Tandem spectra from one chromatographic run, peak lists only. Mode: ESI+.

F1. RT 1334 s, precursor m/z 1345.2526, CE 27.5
147.117 16
161.133 14
171.931 10
188.969 10
369.352 100
507.612 11
904.781 11
910.714 11

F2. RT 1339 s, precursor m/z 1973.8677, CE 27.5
147.117 8
161.132 10
175.149 8
189.165 5
229.195 5
243.212 6
273.258 4
290.848 4
369.353 100
370.356 20
372.557 4
718.182 5
770.940 5
775.344 5

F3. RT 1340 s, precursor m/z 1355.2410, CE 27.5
121.163 24
167.900 21
169.068 24
269.223 26
274.898 30
333.277 80
535.697 27
566.625 24
616.156 22
684.622 24
701.616 88
702.623 100

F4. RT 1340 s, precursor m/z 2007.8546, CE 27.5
165.279 9
333.278 42
369.352 17
405.197 12
468.290 12
482.312 10
516.591 12
549.007 11
553.106 10
573.165 13
675.612 24
676.612 17
701.623 100
702.629 35

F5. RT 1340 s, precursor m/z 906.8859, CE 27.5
71.086 58
85.102 39
91.949 100
223.889 33
226.951 53
283.073 32
314.987 31
339.227 36
342.174 34

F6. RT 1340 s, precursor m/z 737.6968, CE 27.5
79.895 22
81.070 28
91.950 100
124.906 22
408.406 29
544.098 26
737.700 59

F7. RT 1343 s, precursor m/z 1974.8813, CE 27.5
147.117 12
161.133 13
189.164 5
243.212 11
257.226 8
273.262 5
369.353 100
370.357 18
435.431 5
716.649 6
729.505 7
819.297 5
1800.927 7
1939.071 8

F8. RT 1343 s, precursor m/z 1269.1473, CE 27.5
88.123 21
91.948 69
91.954 100
490.231 28
536.788 27
1179.336 30

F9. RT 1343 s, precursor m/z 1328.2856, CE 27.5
91.948 11
91.954 15
109.101 4
135.117 6
147.117 5
149.133 5
161.133 8
175.148 6
287.276 5
307.262 67
369.352 34
674.587 5
675.607 100
716.630 5

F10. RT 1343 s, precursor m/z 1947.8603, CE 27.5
147.117 14
161.132 13
209.344 10
241.843 9
275.139 10
301.983 10
369.353 100
370.354 20
421.309 12
577.484 13
663.808 14
768.170 14
1136.868 12
1891.753 16

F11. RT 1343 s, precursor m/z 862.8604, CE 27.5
69.070 44
71.086 40
83.086 59
85.102 37
91.949 100
95.086 43
97.102 65
109.102 38
208.836 35
214.825 35
257.249 35
361.067 39
373.261 35
389.880 36

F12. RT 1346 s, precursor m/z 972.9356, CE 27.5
69.070 29
83.086 33
91.950 100
91.955 37
197.078 39
303.052 36
832.783 33
972.932 46

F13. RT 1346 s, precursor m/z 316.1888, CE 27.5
91.947 8
91.953 30
249.010 4
256.264 5
316.189 100

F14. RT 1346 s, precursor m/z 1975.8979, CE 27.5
149.132 10
161.132 9
215.181 11
236.413 9
259.239 10
330.096 10
342.006 10
369.352 100
369.727 11
370.356 25
657.856 12
671.586 14
1351.189 14
1599.267 17

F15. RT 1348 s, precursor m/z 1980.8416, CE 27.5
197.822 48
240.461 51
287.945 67
291.305 56
305.341 58
307.259 78
355.082 63
369.353 66
428.205 74
675.612 100
832.236 74
1418.117 84

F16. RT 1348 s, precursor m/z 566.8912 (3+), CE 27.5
210.250 41
221.914 54
223.209 45
226.952 100
253.170 47
264.088 63
322.757 52
411.585 53
505.189 56
548.557 67
759.258 53
1595.283 89

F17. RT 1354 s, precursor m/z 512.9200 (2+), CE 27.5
89.346 46
91.950 100
91.954 61
106.236 54
114.349 48
130.753 50
134.635 49
181.944 46
197.832 46
212.286 62
237.431 47
260.320 48
459.594 60
902.358 59

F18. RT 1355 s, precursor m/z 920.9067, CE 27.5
71.086 48
85.102 43
91.950 100
144.036 31
158.963 28
226.953 77
240.968 45
241.950 29
291.717 27
374.194 25
499.849 26
534.361 30
546.017 27

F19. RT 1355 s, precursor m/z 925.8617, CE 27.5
72.892 10
91.948 21
91.954 22
121.974 9
441.178 10
557.454 51
925.853 100

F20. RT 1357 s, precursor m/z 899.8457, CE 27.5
85.101 16
91.947 20
91.954 59
174.063 13
269.742 12
468.453 13
531.439 26
899.845 100

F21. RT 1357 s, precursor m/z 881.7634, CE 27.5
91.953 100
245.238 23
309.027 23
467.294 27
599.502 25
881.751 67

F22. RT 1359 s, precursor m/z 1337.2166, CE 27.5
192.852 56
973.807 72
1113.280 62
1337.208 100

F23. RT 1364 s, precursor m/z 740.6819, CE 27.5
71.086 32
91.954 100
103.920 33
155.159 35
183.175 33
434.240 39
495.441 53

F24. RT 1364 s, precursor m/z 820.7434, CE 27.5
80.046 22
91.951 100
96.109 23
108.880 24
223.002 23
390.253 24
521.462 37
575.505 28
714.722 24

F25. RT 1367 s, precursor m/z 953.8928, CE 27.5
71.086 11
71.964 6
91.949 21
91.955 12
139.981 6
239.790 6
243.795 6
318.836 6
528.762 6
585.485 13
953.891 100

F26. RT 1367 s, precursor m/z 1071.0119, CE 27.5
81.070 72
83.086 85
91.949 100
91.955 79
95.086 81
97.102 52
109.101 66
235.776 37
575.500 89
603.529 37
771.728 66
773.744 40
795.728 36
799.748 67

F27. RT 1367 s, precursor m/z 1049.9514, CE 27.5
91.953 33
354.796 12
356.698 14
528.042 12
634.514 13
767.681 14
1049.956 100

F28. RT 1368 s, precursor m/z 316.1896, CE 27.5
65.126 2
69.275 2
71.450 2
107.412 3
113.261 2
126.410 2
127.773 2
131.364 2
151.249 2
154.189 3
206.326 2
260.128 5
316.189 100

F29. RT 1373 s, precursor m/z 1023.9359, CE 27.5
82.950 13
91.952 64
587.833 19
617.506 16
831.716 14
1023.929 100

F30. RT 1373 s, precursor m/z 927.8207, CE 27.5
75.937 13
81.918 9
90.977 12
91.948 19
91.953 30
381.030 13
559.469 100
763.842 12

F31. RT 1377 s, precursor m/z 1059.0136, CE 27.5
81.070 60
83.086 36
91.949 71
91.954 46
109.103 51
110.976 35
325.865 42
369.715 43
412.484 46
549.493 63
759.718 100
785.742 56

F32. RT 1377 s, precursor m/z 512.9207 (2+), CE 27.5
75.987 42
83.218 50
91.948 62
91.954 100
105.853 52
108.475 50
129.496 45
197.465 51
238.555 47
310.046 51
561.013 52
980.913 61

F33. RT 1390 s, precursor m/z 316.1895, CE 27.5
91.950 3
91.955 3
97.985 2
102.094 3
138.827 3
156.981 3
256.265 4
316.190 100

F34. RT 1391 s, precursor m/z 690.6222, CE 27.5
91.951 100
113.101 22
369.102 30
417.007 28

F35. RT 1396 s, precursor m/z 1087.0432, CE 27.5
81.070 48
91.949 98
91.954 100
95.086 72
97.102 73
99.867 39
339.417 45
572.712 52
577.522 72
734.080 48
782.277 57
787.753 70
813.774 92

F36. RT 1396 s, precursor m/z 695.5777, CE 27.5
91.951 38
118.964 26
133.108 27
327.230 100
605.394 31
695.575 58

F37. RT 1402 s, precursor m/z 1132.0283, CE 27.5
83.085 9
87.941 10
91.950 48
134.922 14
300.271 11
303.144 11
330.743 12
332.717 13
421.990 11
498.672 14
567.188 11
576.135 12
849.770 25
1132.032 100

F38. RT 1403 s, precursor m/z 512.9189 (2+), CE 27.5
72.505 31
74.422 32
89.060 35
91.951 100
111.880 34
139.170 35
144.596 39
147.349 40
191.996 33
251.608 39
279.860 38
333.331 38
441.148 47
543.910 44

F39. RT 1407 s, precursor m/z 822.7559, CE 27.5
91.948 49
91.954 100
109.102 27
145.934 27
213.991 27
263.321 26
428.973 29
781.147 35

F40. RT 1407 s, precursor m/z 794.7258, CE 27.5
61.930 17
91.952 100
96.879 19
144.157 22
201.838 20
369.000 25
557.938 23
640.324 24

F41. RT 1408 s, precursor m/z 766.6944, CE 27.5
91.950 100
313.313 23
342.111 26
352.423 25
641.309 29

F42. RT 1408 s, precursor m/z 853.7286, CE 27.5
76.074 28
91.954 100
179.880 34
379.307 32
400.747 31
438.745 35
853.728 59

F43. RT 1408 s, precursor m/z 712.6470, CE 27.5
56.891 24
66.950 24
91.949 100
159.892 32

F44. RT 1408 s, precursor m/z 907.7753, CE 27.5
91.953 88
357.113 54
394.146 59
604.307 57
907.771 100

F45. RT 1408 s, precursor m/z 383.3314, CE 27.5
81.070 9
91.948 6
91.954 8
95.086 3
253.753 3
299.185 3
383.332 100

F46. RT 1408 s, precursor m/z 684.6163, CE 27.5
58.076 21
91.951 100
172.144 31
499.372 25
638.406 28

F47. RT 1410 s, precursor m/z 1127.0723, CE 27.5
81.070 76
83.099 38
91.949 89
91.954 55
603.530 98
609.424 46
646.711 50
827.779 100
1051.339 49

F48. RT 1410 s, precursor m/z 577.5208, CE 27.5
57.071 38
91.953 70
93.037 100
165.797 33
198.825 39
475.228 41

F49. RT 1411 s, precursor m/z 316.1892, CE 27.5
70.890 2
91.949 8
91.955 4
249.310 3
256.265 3
260.126 4
316.189 100

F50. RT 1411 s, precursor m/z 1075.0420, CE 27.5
91.949 92
97.101 55
109.102 65
269.781 59
640.491 61
801.760 100
829.785 70

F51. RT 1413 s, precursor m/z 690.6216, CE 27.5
50.998 20
57.928 21
91.953 100
144.114 27
366.267 25
558.611 25

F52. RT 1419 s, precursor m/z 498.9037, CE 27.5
61.430 84
76.133 77
79.034 89
91.951 99
127.579 100
145.702 91
154.257 81

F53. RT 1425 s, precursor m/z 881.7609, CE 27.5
69.962 16
91.952 100
123.049 15
262.178 18
402.128 17
522.841 15
556.064 15
573.948 16
599.504 24
625.514 21
637.445 19
762.042 16
767.821 18
881.762 73

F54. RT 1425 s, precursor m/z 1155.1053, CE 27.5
91.953 100
271.720 16
280.867 15
378.892 17
603.533 46
667.013 18
855.811 34

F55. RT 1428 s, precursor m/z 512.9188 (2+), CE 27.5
75.395 50
87.109 53
91.950 100
91.955 66
126.834 53
172.981 64
265.356 56
336.122 71
507.006 59
549.692 62

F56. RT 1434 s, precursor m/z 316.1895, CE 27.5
65.983 2
91.953 5
99.926 3
103.130 2
103.138 2
108.001 3
111.922 3
256.264 5
260.126 7
290.246 3
316.189 100

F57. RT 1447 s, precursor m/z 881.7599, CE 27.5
91.951 100
129.887 22
175.097 21
574.008 28
599.503 32
646.668 26
739.845 29
881.752 97

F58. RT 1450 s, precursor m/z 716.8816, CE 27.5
90.977 27
91.947 43
91.953 100
153.112 26
158.964 25
172.009 26
226.953 46
277.202 31
316.289 29
657.673 32

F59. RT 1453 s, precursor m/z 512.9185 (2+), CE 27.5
73.974 42
87.296 54
91.948 100
91.954 98
94.152 46
104.707 45
265.604 60
315.948 48
432.185 56
471.604 49
533.489 57

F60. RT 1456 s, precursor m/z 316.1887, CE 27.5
91.951 6
256.264 4
260.127 4
316.189 100

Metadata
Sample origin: Mus musculus
MS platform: Thermo Q Exactive Orbitrap
Sample: material: blood plasma; medium: linoleic acid-enriched diet; treatment: vehicle; chromatography: Reversed phase; Thermo Acclaim C30 (150 x 2.1mm,3um); sample source: Plasma; diet: LA
Study: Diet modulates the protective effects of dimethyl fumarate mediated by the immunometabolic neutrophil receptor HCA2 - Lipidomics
